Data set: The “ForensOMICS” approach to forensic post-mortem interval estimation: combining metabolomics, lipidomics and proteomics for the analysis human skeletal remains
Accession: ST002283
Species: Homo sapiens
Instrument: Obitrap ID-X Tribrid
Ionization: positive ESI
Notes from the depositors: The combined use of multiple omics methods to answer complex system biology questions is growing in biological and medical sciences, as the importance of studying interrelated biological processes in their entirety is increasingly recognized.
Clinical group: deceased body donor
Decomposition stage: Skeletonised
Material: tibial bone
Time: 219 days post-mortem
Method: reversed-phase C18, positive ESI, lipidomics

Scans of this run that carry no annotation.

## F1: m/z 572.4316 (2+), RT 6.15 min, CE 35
133.0856 999
173.4653 551
555.4370 441
173.4556 429
177.1118 417
373.2329 315
134.0889 192
372.2315 174
221.1377 150
817.1733 135
334.6671 130
235.8738 122
226.3649 120
326.3546 117

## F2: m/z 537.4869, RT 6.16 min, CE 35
89.0594 999
133.0855 865
501.4656 818
81.0696 704
537.4793 572
282.2775 559
87.0437 506
483.4540 499
135.1169 471
403.1507 435
125.9243 418
158.9374 404
154.8632 397
178.1644 380

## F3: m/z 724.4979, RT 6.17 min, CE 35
87.0442 999
89.0598 971
133.0863 779
114.0917 703
419.6892 613
497.8475 578
471.3497 546
132.9506 539
193.0834 537

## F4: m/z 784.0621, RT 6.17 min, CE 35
184.0733 999
510.9396 683
498.7015 663
632.5816 641
427.2820 594
133.0853 553
89.0597 444
121.8722 396

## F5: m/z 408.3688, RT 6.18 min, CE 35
89.0595 999
195.1229 857
133.0854 517
241.2160 442
272.3405 345
80.9477 344
196.1262 341
157.1317 316
136.8812 288

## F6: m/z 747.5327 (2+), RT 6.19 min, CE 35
133.0855 999
173.4655 766
173.4560 751
177.1116 449
134.0886 308
749.0361 269
1002.7618 194
341.3402 182
749.5324 164
1212.5316 152
962.5978 149
581.4321 144
413.6991 144
412.0096 141

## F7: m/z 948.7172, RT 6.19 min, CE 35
133.0855 999
177.1109 604
932.6930 526
356.0411 404
377.3683 374
213.7670 357
255.7635 351
275.7397 338
253.2290 310
243.1989 296
161.1294 290
115.1017 249
123.9172 244
108.9439 211

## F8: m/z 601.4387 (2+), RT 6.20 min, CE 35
133.0855 999
173.4644 900
173.4550 346
177.1115 345
603.3658 264
221.1383 248
417.2579 238
310.3699 198
357.0128 195
366.6179 193
468.4900 192
244.3575 181
256.4853 180
232.9816 179

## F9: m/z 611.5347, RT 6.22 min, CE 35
611.5298 999
115.0862 814
351.3002 289
369.3111 274
352.2832 155
116.0703 134
593.5250 102
89.0596 75
594.4612 61
223.0311 58
82.0865 53
305.2938 52
315.2339 51
243.1313 46

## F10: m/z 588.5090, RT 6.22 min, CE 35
588.5085 999
570.4977 19

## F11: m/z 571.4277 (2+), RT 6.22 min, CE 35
173.4605 999
133.0855 769
555.4370 290
177.1118 272
145.0758 203
573.3617 193
563.9179 172
134.0888 165
573.4335 112
331.4381 109
637.7572 104
372.2293 101
230.6536 99
931.3270 99

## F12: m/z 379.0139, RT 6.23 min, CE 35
89.0595 999
151.0962 732
154.8430 424
87.0037 416
121.8777 396
162.8100 381
264.8684 380
71.9690 357
76.0473 353
